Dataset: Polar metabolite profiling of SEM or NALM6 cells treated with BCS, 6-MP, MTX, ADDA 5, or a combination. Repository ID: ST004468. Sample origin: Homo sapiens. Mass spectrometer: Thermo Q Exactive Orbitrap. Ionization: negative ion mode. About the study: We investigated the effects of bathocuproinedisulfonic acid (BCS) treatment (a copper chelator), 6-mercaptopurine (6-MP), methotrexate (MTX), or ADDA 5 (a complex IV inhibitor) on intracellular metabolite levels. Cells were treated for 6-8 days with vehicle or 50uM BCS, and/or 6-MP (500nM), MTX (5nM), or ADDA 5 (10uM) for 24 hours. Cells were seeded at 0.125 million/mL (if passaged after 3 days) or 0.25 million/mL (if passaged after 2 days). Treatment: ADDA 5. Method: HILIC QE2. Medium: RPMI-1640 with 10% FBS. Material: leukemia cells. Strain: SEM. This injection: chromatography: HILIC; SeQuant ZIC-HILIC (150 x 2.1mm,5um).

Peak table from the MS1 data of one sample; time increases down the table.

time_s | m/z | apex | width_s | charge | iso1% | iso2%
560 | 361.047 | 9.3e5 | 11 | - | - | -
560 | 174.735 | 9.2e5 | 6 | - | - | -
560 | 245.039 | 6.2e5 | 4 | - | - | -
560 | 375.014 | 4.3e5 | 4 | - | - | -
560 | 230.067 | 4.1e5 | 4 | - | - | -
562 | 85.029 | 2.8e6 | 39 | - | - | -
562 | 375.003 | 1.4e6 | 18 | 1 | 9 | 2
562 | 274.057 | 3.8e5 | 9 | 1 | 6 | -
563 | 86.001 | 2.3e6 | 15 | - | - | -
563 | 131.047 | 1.5e6 | 7 | - | - | -
563 | 353.062 | 1.5e6 | 11 | - | - | -
563 | 290.990 | 7.1e5 | 25 | - | - | -
563 | 393.014 | 6.9e5 | 9 | 1 | 7 | -
563 | 349.042 | 5.1e5 | 7 | - | - | -
563 | 130.016 | 5.0e5 | 6 | - | - | -
563 | 379.088 | 4.5e5 | 11 | - | - | -
563 | 432.061 | 3.2e5 | 15 | - | - | -
564 | 176.022 | 1.7e6 | 9 | - | - | -
564 | 351.072 | 1.1e6 | 4 | - | - | -
564 | 174.780 | 8.6e5 | 6 | - | - | -
564 | 359.059 | 4.3e5 | 3 | - | - | -
564 | 276.986 | 4.0e5 | 4 | - | - | -
566 | 337.089 | 1.2e6 | 14 | - | - | -
566 | 468.100 | 4.6e5 | 12 | - | - | -
566 | 231.051 | 4.1e5 | 16 | - | - | -
566 | 426.937 | 3.2e5 | 4 | - | - | -
566 | 259.984 | 3.1e5 | 4 | - | - | -
566 | 445.092 | 2.9e5 | 9 | 1 | 11 | -
566 | 308.981 | 2.7e5 | 4 | - | - | -
567 | 190.037 | 1.2e6 | 39 | - | - | -
567 | 242.068 | 4.4e5 | 4 | - | - | -
567 | 450.090 | 4.3e5 | 7 | - | - | -
567 | 496.095 | 3.4e5 | 10 | - | - | -
567 | 397.111 | 2.9e5 | 12 | - | - | -
567 | 477.070 | 2.8e5 | 13 | - | - | -
567 | 260.993 | 2.7e5 | 4 | - | - | -
567 | 332.063 | 2.6e5 | 4 | - | - | -
569 | 345.058 | 8.6e5 | 15 | - | - | -
569 | 188.057 | 6.9e5 | 9 | - | - | -
569 | 155.000 | 6.6e5 | 6 | - | - | -
569 | 291.072 | 6.2e5 | 9 | - | - | -
569 | 293.051 | 5.1e5 | 13 | - | - | -
569 | 534.958 | 4.2e5 | 4 | 1 | 7 | -
569 | 459.088 | 4.0e5 | 12 | - | - | -
569 | 407.013 | 3.5e5 | 28 | - | - | -
569 | 383.977 | 3.0e5 | 13 | - | - | -
569 | 293.176 | 2.8e5 | 4 | - | - | -
569 | 319.031 | 2.7e5 | 4 | - | - | -
569 | 682.132 | 2.3e5 | 12 | - | - | -
570 | 327.047 | 1.6e6 | 13 | 1 | 12 | 2
570 | 292.068 | 1.5e6 | 13 | - | - | -
570 | 219.052 | 7.7e5 | 9 | - | - | -
570 | 135.058 | 7.2e5 | 7 | - | - | -
570 | 255.063 | 5.9e5 | 10 | - | - | -
570 | 391.089 | 5.6e5 | 19 | - | - | -
570 | 141.021 | 5.3e5 | 16 | - | - | -
570 | 254.991 | 4.9e5 | 6 | - | - | -
570 | 229.047 | 4.8e5 | 6 | - | - | -
570 | 349.059 | 3.8e5 | 6 | - | - | -
570 | 489.070 | 3.8e5 | 11 | - | - | -
570 | 460.078 | 3.7e5 | 7 | - | - | -
570 | 392.065 | 3.5e5 | 12 | - | - | -
570 | 507.080 | 2.6e5 | 6 | - | - | -
570 | 570.998 | 2.5e5 | 16 | - | - | -
570 | 303.036 | 2.5e5 | 4 | - | - | -
570 | 571.055 | 1.9e5 | 25 | - | - | -
570 | 278.052 | 1.9e5 | 10 | - | - | -
571 | 461.075 | 5.4e5 | 10 | 1 | 15 | -
572 | 373.028 | 7.0e5 | 5 | - | - | -
572 | 259.046 | 3.2e5 | 18 | - | - | -
572 | 222.044 | 2.7e5 | 10 | - | - | -
572 | 293.071 | 2.4e5 | 7 | - | - | -
572 | 273.063 | 2.2e5 | 4 | - | - | -
572 | 337.079 | 2.1e5 | 6 | - | - | -
573 | 389.034 | 3.4e5 | 12 | - | - | -
573 | 305.052 | 3.4e6 | 26 | - | - | -
573 | 381.981 | 2.8e6 | 23 | 1 | 19 | -
573 | 393.049 | 2.4e6 | 12 | 1 | 14 | -
573 | 321.047 | 1.7e6 | 25 | 1 | 10 | 15
573 | 247.046 | 1.6e6 | 19 | 1 | 17 | -
573 | 278.060 | 1.0e6 | 14 | 1 | 26 | -
573 | 338.073 | 5.0e5 | 13 | 1 | 8 | -
573 | 327.034 | 3.9e5 | 9 | 1 | 7 | -
573 | 472.056 | 3.4e5 | 29 | - | - | -
573 | 535.027 | 2.8e5 | 24 | - | - | -
573 | 102.020 | 2.8e5 | 34 | - | - | -
573 | 295.067 | 2.6e5 | 18 | - | - | -
573 | 128.008 | 2.3e5 | 6 | - | - | -
573 | 228.051 | 2.3e5 | 4 | - | - | -
573 | 109.042 | 2.3e5 | 16 | - | - | -
573 | 505.065 | 2.1e5 | 18 | - | - | -
573 | 140.037 | 2.0e5 | 9 | - | - | -
573 | 308.062 | 2.0e5 | 4 | - | - | -
575 | 339.057 | 5.9e5 | 27 | - | - | -
575 | 392.052 | 5.6e5 | 15 | - | - | -
575 | 153.020 | 4.0e5 | 15 | - | - | -
575 | 408.060 | 3.7e5 | 13 | - | - | -
575 | 170.011 | 3.7e5 | 10 | - | - | -
575 | 389.084 | 3.1e5 | 11 | - | - | -
575 | 185.987 | 3.1e5 | 12 | - | - | -
575 | 317.032 | 3.1e5 | 15 | 1 | 26 | -
575 | 168.013 | 2.7e5 | 16 | - | - | -
575 | 138.987 | 2.2e5 | 15 | - | - | -
575 | 233.155 | 2.1e5 | 9 | - | - | -
576 | 174.965 | 1.9e6 | 9 | - | - | -
576 | 573.031 | 9.3e5 | 15 | 1 | 28 | -
576 | 344.060 | 8.2e5 | 9 | - | - | -
576 | 262.057 | 4.0e5 | 15 | - | - | -
576 | 86.025 | 2.4e5 | 48 | - | - | -
577 | 534.123 | 1.4e6 | 12 | 1 | 19 | 4
578 | 175.089 | 9.8e5 | 9 | - | - | -
578 | 319.078 | 7.0e5 | 16 | 1 | 25 | -
578 | 358.091 | 4.7e5 | 12 | - | - | -
578 | 130.016 | 4.7e5 | 48 | - | - | -
578 | 287.041 | 4.0e5 | 8 | - | - | -
578 | 249.062 | 3.8e5 | 15 | - | - | -
578 | 115.078 | 2.4e5 | 7 | - | - | -
578 | 321.083 | 2.1e5 | 27 | - | - | -
579 | 550.118 | 8.6e5 | 15 | - | - | -
579 | 251.041 | 2.0e5 | 12 | - | - | -
579 | 152.061 | 1.4e6 | 13 | - | - | -
579 | 409.099 | 1.3e6 | 35 | 1 | 18 | 3
579 | 78.959 | 1.3e6 | 6 | - | - | -
579 | 168.029 | 1.2e6 | 10 | - | - | -
579 | 147.044 | 6.1e5 | 10 | - | - | -
579 | 74.025 | 5.8e5 | 16 | - | - | -
579 | 208.047 | 3.8e5 | 10 | - | - | -
579 | 118.016 | 3.4e5 | 10 | - | - | -
579 | 185.970 | 2.7e5 | 18 | - | - | -
579 | 134.051 | 2.7e5 | 6 | - | - | -
579 | 568.130 | 2.5e5 | 15 | - | - | -
579 | 229.036 | 2.4e5 | 13 | - | - | -
579 | 322.078 | 1.9e5 | 41 | - | - | -
579 | 86.033 | 1.9e5 | 9 | - | - | -
581 | 214.049 | 1.5e6 | 12 | - | - | -
581 | 71.014 | 1.2e6 | 6 | - | - | -
581 | 104.036 | 7.2e5 | 13 | - | - | -
581 | 374.085 | 5.5e5 | 26 | 1 | 14 | -
581 | 315.081 | 5.2e5 | 7 | - | - | -
581 | 353.009 | 4.6e5 | 10 | - | - | -
581 | 351.094 | 3.7e5 | 16 | 1 | 6 | -
581 | 152.013 | 3.7e5 | 18 | - | - | -
581 | 337.041 | 2.7e5 | 23 | - | - | -
581 | 183.031 | 2.4e5 | 22 | - | - | -
581 | 108.043 | 2.4e5 | 9 | - | - | -
581 | 505.144 | 2.0e5 | 9 | - | - | -
581 | 290.052 | 1.9e5 | 8 | - | - | -
582 | 329.112 | 6.1e5 | 9 | 1 | 17 | -
582 | 323.062 | 2.1e6 | 29 | 1 | 16 | 3
582 | 396.999 | 1.8e6 | 14 | 1 | 16 | 5
582 | 169.993 | 1.3e6 | 25 | - | - | -
582 | 589.026 | 5.6e5 | 11 | 1 | 17 | -
582 | 262.018 | 4.6e5 | 13 | 1 | 24 | -
582 | 405.068 | 4.3e5 | 20 | - | - | -
582 | 580.065 | 3.7e5 | 12 | 1 | 33 | 6
582 | 717.192 | 2.7e5 | 10 | - | - | -
583 | 122.987 | 6.6e5 | 18 | - | - | -
583 | 95.962 | 3.8e5 | 19 | - | - | -
583 | 216.052 | 2.2e5 | 18 | - | - | -
583 | 242.080 | 2.2e5 | 13 | - | - | -
583 | 256.236 | 2.2e5 | 7 | - | - | -
583 | 218.068 | 2.1e5 | 10 | - | - | -
583 | 258.062 | 2.0e5 | 12 | - | - | -
585 | 280.036 | 1.9e5 | 11 | - | - | -
585 | 94.981 | 2.8e6 | 51 | - | - | -
585 | 168.044 | 1.4e6 | 15 | - | - | -
585 | 134.049 | 5.3e5 | 16 | - | - | -
585 | 154.016 | 3.3e5 | 16 | - | - | -
585 | 218.036 | 2.5e5 | 15 | - | - | -
586 | 244.059 | 2.8e6 | 15 | - | - | -
586 | 294.083 | 9.7e5 | 15 | - | - | -
586 | 71.014 | 8.3e5 | 10 | - | - | -
586 | 262.076 | 3.7e5 | 10 | - | - | -
586 | 166.055 | 1.9e5 | 35 | - | - | -
588 | 190.073 | 2.5e5 | 18 | - | - | -
588 | 131.036 | 2.3e5 | 15 | - | - | -
588 | 156.031 | 1.9e5 | 15 | - | - | -
589 | 261.073 | 3.1e6 | 12 | - | - | -
589 | 130.052 | 6.1e5 | 13 | - | - | -
589 | 300.049 | 3.3e5 | 13 | - | - | -
589 | 162.042 | 2.3e5 | 31 | - | - | -
590 | 248.041 | 2.1e5 | 15 | - | - | -
591 | 137.042 | 1.4e6 | 10 | - | - | -
591 | 118.052 | 6.6e5 | 12 | - | - | -
591 | 88.040 | 4.4e5 | 9 | - | - | -
591 | 263.041 | 3.3e5 | 28 | - | - | -
592 | 686.124 | 8.5e5 | 12 | - | - | -
592 | 124.000 | 1.4e6 | 10 | - | - | -
592 | 339.959 | 1.2e6 | 18 | 1 | 15 | -
592 | 327.047 | 6.4e5 | 11 | 1 | 18 | -
592 | 114.021 | 5.5e5 | 19 | - | - | -
592 | 123.058 | 3.4e5 | 19 | - | - | -
592 | 98.025 | 3.2e5 | 51 | - | - | -
592 | 150.045 | 3.1e5 | 12 | - | - | -
592 | 286.050 | 2.1e5 | 13 | - | - | -
593 | 320.062 | 1.9e6 | 44 | 1 | 12 | 2
594 | 94.981 | 2.8e6 | 9 | - | - | -
594 | 80.965 | 7.6e5 | 227 | - | - | -
594 | 335.062 | 7.4e5 | 18 | 1 | 17 | -
594 | 181.063 | 4.4e5 | 13 | - | - | -
594 | 525.037 | 3.6e5 | 15 | 1 | 25 | -
594 | 197.058 | 3.4e5 | 16 | - | - | -
594 | 108.005 | 3.0e5 | 19 | - | - | -
594 | 179.047 | 2.6e5 | 18 | - | - | -
594 | 687.127 | 2.5e5 | 12 | 1 | 49 | 63
594 | 199.991 | 2.1e5 | 20 | - | - | -
594 | 362.054 | 2.1e5 | 10 | - | - | -
595 | 307.065 | 2.9e6 | 12 | 1 | 9 | 4
595 | 199.983 | 1.2e6 | 25 | - | - | -
595 | 197.980 | 3.2e5 | 12 | - | - | -
595 | 226.084 | 2.5e5 | 10 | - | - | -
595 | 225.052 | 2.2e5 | 13 | - | - | -
597 | 124.000 | 1.4e6 | 12 | 1 | 10 | -
597 | 259.057 | 7.4e5 | 13 | 1 | 13 | -
597 | 121.031 | 3.9e5 | 197 | - | - | -
597 | 175.086 | 3.4e5 | 6 | - | - | -
597 | 306.066 | 3.0e5 | 11 | - | - | -
597 | 363.057 | 2.2e5 | 15 | - | - | -
597 | 273.073 | 2.1e5 | 15 | - | - | -
597 | 151.995 | 2.0e5 | 20 | - | - | -
598 | 347.039 | 5.9e5 | 9 | 1 | 13 | -
598 | 558.065 | 2.2e5 | 12 | - | - | -
598 | 247.094 | 6.5e5 | 18 | 1 | 10 | -
598 | 126.021 | 3.5e5 | 26 | - | - | -
598 | 675.072 | 3.4e5 | 10 | 1 | 31 | 12
598 | 251.024 | 3.1e5 | 13 | - | - | -
598 | 144.031 | 2.8e5 | 28 | - | - | -
598 | 124.042 | 2.6e5 | 26 | - | - | -
598 | 359.062 | 2.5e5 | 32 | - | - | -
598 | 172.063 | 1.9e5 | 22 | - | - | -
600 | 94.981 | 2.6e6 | 6 | - | - | -
600 | 291.083 | 2.0e6 | 13 | 1 | 12 | -
600 | 275.041 | 1.5e6 | 20 | 1 | 13 | -
600 | 72.993 | 4.6e5 | 12 | - | - | -
600 | 151.052 | 3.5e5 | 25 | - | - | -
600 | 193.063 | 3.2e5 | 12 | - | - | -
600 | 174.965 | 2.8e5 | 10 | - | - | -
600 | 119.000 | 2.7e5 | 16 | - | - | -
601 | 319.031 | 5.8e5 | 15 | 1 | 15 | -
601 | 89.024 | 2.3e6 | 19 | - | - | -
601 | 199.026 | 4.5e5 | 18 | - | - | -
601 | 289.020 | 3.0e5 | 17 | - | - | -
601 | 197.980 | 2.5e5 | 7 | - | - | -
601 | 155.036 | 2.4e5 | 15 | - | - | -
601 | 166.062 | 1.9e5 | 19 | - | - | -
601 | 171.140 | 1.9e5 | 28 | - | - | -
602 | 475.067 | 3.4e6 | 16 | 1 | 20 | 5
602 | 363.034 | 9.7e5 | 13 | - | - | -
602 | 189.053 | 4.2e5 | 29 | - | - | -
602 | 213.002 | 3.4e5 | 12 | - | - | -
602 | 446.034 | 2.6e5 | 13 | 1 | 29 | -
602 | 154.052 | 2.4e5 | 18 | - | - | -
602 | 175.088 | 2.4e5 | 12 | - | - | -
604 | 274.057 | 9.7e5 | 25 | - | - | -
604 | 413.066 | 6.8e5 | 23 | 1 | 26 | -
604 | 248.078 | 3.8e5 | 12 | - | - | -
604 | 381.045 | 3.3e5 | 19 | - | - | -
604 | 364.069 | 3.0e5 | 15 | - | - | -
604 | 336.105 | 2.7e5 | 13 | - | - | -
604 | 458.040 | 2.6e5 | 16 | 1 | 26 | -
604 | 232.047 | 2.1e5 | 18 | - | - | -
605 | 94.981 | 2.8e6 | 26 | - | - | -
605 | 130.024 | 1.7e6 | 9 | - | - | -
605 | 365.084 | 4.7e5 | 13 | 1 | 18 | 12
605 | 427.026 | 4.5e5 | 13 | 1 | 34 | -
607 | 447.089 | 2.5e5 | 26 | - | - | -
607 | 191.010 | 3.6e5 | 22 | - | - | -
607 | 529.084 | 2.0e5 | 10 | - | - | -
608 | 83.014 | 2.7e6 | 9 | - | - | -
608 | 71.014 | 2.2e6 | 10 | - | - | -
608 | 249.062 | 3.8e5 | 19 | - | - | -
608 | 136.042 | 3.4e5 | 35 | - | - | -
608 | 110.026 | 3.3e5 | 47 | - | - | -
608 | 267.072 | 3.2e5 | 18 | - | - | -
608 | 243.026 | 2.0e5 | 16 | - | - | -
610 | 130.024 | 3.0e6 | 4 | - | - | -
610 | 218.031 | 5.3e5 | 39 | - | - | -
610 | 382.080 | 4.7e5 | 14 | 1 | 12 | -
610 | 346.056 | 3.3e5 | 15 | - | - | -
610 | 186.954 | 2.8e5 | 12 | - | - | -
610 | 219.051 | 1.8e5 | 20 | - | - | -
611 | 318.094 | 4.1e5 | 13 | 1 | 16 | -
611 | 457.056 | 3.3e5 | 22 | - | - | -
611 | 191.091 | 2.3e5 | 10 | - | - | -
611 | 78.959 | 2.2e5 | 6 | - | - | -
613 | 339.057 | 7.4e5 | 22 | - | - | -
613 | 217.036 | 4.6e5 | 60 | - | - | -
613 | 481.039 | 2.7e5 | 12 | 2 | 60 | -
613 | 381.543 | 2.6e5 | 10 | 2 | 29 | -
614 | 302.534 | 1.4e6 | 13 | 2 | 35 | -
614 | 128.000 | 4.5e5 | 47 | - | - | -
614 | 566.114 | 3.2e5 | 27 | - | - | -
614 | 299.038 | 2.3e5 | 19 | - | - | -
616 | 147.025 | 8.0e5 | 13 | - | - | -
616 | 129.025 | 6.0e5 | 10 | - | - | -
616 | 613.142 | 3.9e5 | 12 | 1 | 49 | 8
616 | 167.046 | 3.6e5 | 13 | - | - | -
616 | 365.054 | 3.1e5 | 23 | - | - | -
616 | 341.975 | 1.9e5 | 13 | - | - | -
617 | 420.071 | 2.0e6 | 16 | - | - | -
617 | 73.029 | 8.7e5 | 22 | - | - | -
617 | 147.037 | 8.3e5 | 18 | - | - | -
617 | 403.062 | 7.0e5 | 16 | 1 | 15 | -
617 | 129.015 | 6.4e5 | 12 | - | - | -
617 | 89.013 | 4.5e5 | 20 | - | - | -
617 | 191.032 | 2.9e5 | 12 | - | - | -
617 | 602.135 | 2.1e5 | 16 | 1 | 17 | -
617 | 113.007 | 1.9e5 | 15 | - | - | -
619 | 427.958 | 1.1e6 | 23 | - | - | -
619 | 147.025 | 9.1e5 | 16 | - | - | -
619 | 191.011 | 8.4e5 | 16 | - | - | -
619 | 211.035 | 6.0e5 | 20 | - | - | -
619 | 428.949 | 6.0e5 | 22 | - | - | -
619 | 343.029 | 5.4e5 | 19 | - | - | -
619 | 147.078 | 5.1e5 | 15 | - | - | -
619 | 584.124 | 4.4e5 | 19 | 1 | 32 | -
619 | 385.051 | 4.0e5 | 15 | - | - | -
619 | 530.100 | 3.6e5 | 15 | - | - | -
619 | 251.017 | 3.2e5 | 17 | - | - | -
619 | 398.058 | 2.0e5 | 11 | - | - | -
619 | 377.034 | 2.0e5 | 15 | - | - | -
619 | 199.171 | 1.9e5 | 20 | - | - | -
619 | 216.020 | 1.9e5 | 13 | - | - | -
620 | 617.032 | 7.3e5 | 12 | - | - | -
620 | 390.037 | 2.9e6 | 20 | - | - | -
620 | 183.972 | 1.6e6 | 25 | - | - | -
620 | 425.003 | 1.4e6 | 16 | 1 | 16 | -
620 | 341.073 | 1.3e6 | 20 | 1 | 26 | 6
620 | 443.014 | 1.2e6 | 19 | 1 | 17 | -
620 | 421.073 | 7.0e5 | 16 | - | - | -
620 | 599.020 | 5.9e5 | 14 | 1 | 21 | -
620 | 512.089 | 5.0e5 | 16 | 1 | 26 | -
620 | 86.033 | 4.9e5 | 20 | - | - | -
620 | 635.043 | 4.8e5 | 12 | 1 | 23 | -
620 | 361.018 | 3.9e5 | 9 | - | - | -
620 | 520.991 | 3.8e5 | 15 | 1 | 26 | -
620 | 461.024 | 2.2e5 | 18 | - | - | -
620 | 231.051 | 2.1e5 | 10 | - | - | -
620 | 583.060 | 2.1e5 | 9 | - | - | -
620 | 619.083 | 2.0e5 | 9 | - | - | -
620 | 187.026 | 1.9e5 | 9 | - | - | -
621 | 227.961 | 1.1e6 | 23 | - | - | -
621 | 423.040 | 1.0e6 | 18 | - | - | -
621 | 441.050 | 8.0e5 | 18 | 1 | 19 | -
621 | 152.982 | 6.1e5 | 29 | - | - | -
621 | 281.028 | 5.9e5 | 19 | 1 | 16 | -
621 | 217.016 | 5.4e5 | 25 | - | - | -
621 | 382.965 | 4.8e5 | 23 | - | - | -
621 | 405.029 | 4.8e5 | 25 | - | - | -
621 | 86.001 | 4.3e5 | 20 | - | - | -
621 | 155.000 | 3.6e5 | 23 | - | - | -
621 | 755.078 | 3.4e5 | 13 | - | - | -
621 | 449.105 | 2.7e5 | 11 | - | - | -
621 | 174.014 | 2.6e5 | 23 | - | - | -
621 | 124.042 | 2.1e5 | 38 | - | - | -
623 | 384.050 | 1.4e6 | 19 | - | - | -
623 | 131.000 | 1.6e6 | 19 | - | - | -
623 | 129.026 | 6.2e5 | 10 | - | - | -
623 | 161.010 | 5.5e5 | 35 | - | - | -
623 | 361.040 | 4.7e5 | 20 | - | - | -
623 | 465.088 | 3.7e5 | 31 | 1 | 24 | -
623 | 347.043 | 3.5e5 | 22 | - | - | -
623 | 502.980 | 3.0e5 | 17 | 1 | 32 | -
623 | 230.067 | 2.7e5 | 5 | - | - | -
623 | 601.071 | 2.6e5 | 15 | - | - | -
623 | 157.015 | 2.5e5 | 25 | - | - | -
623 | 258.062 | 2.3e5 | 18 | - | - | -
623 | 618.035 | 2.2e5 | 9 | - | - | -
623 | 303.083 | 2.0e5 | 13 | - | - | -
624 | 173.010 | 2.9e6 | 26 | - | - | -
624 | 208.047 | 5.1e5 | 18 | - | - | -
624 | 276.072 | 3.6e5 | 18 | - | - | -
624 | 129.060 | 3.6e5 | 9 | - | - | -
624 | 191.092 | 3.5e5 | 10 | - | - | -
624 | 289.068 | 3.3e5 | 15 | - | - | -
624 | 558.096 | 2.6e5 | 10 | 1 | 37 | -
624 | 174.042 | 2.0e5 | 35 | - | - | -
624 | 295.086 | 2.0e5 | 25 | - | - | -
626 | 366.068 | 1.4e6 | 28 | 1 | 15 | 6
626 | 191.012 | 7.1e5 | 9 | - | - | -
626 | 147.026 | 6.4e5 | 7 | - | - | -
626 | 504.009 | 3.7e5 | 10 | 1 | 31 | -
626 | 147.040 | 3.0e5 | 15 | - | - | -
626 | 216.052 | 2.7e5 | 27 | - | - | -
626 | 191.032 | 2.5e5 | 6 | - | - | -
626 | 204.052 | 2.0e5 | 25 | - | - | -
627 | 615.017 | 2.3e5 | 9 | - | - | -
627 | 368.009 | 4.8e5 | 12 | 1 | 19 | -
627 | 119.000 | 4.0e5 | 10 | - | - | -
627 | 251.041 | 2.2e5 | 8 | - | - | -
627 | 129.029 | 2.2e5 | 12 | - | - | -
629 | 417.053 | 8.4e5 | 11 | 1 | 13 | -
629 | 170.047 | 5.8e5 | 16 | - | - | -
629 | 234.062 | 2.4e5 | 27 | - | - | -
629 | 146.984 | 2.0e5 | 7 | - | - | -
630 | 406.032 | 2.3e6 | 13 | - | - | -
630 | 424.042 | 2.1e6 | 14 | - | - | -
630 | 127.005 | 1.1e6 | 15 | - | - | -
630 | 399.042 | 1.0e6 | 13 | 1 | 16 | -
630 | 440.998 | 7.2e5 | 10 | 1 | 17 | -
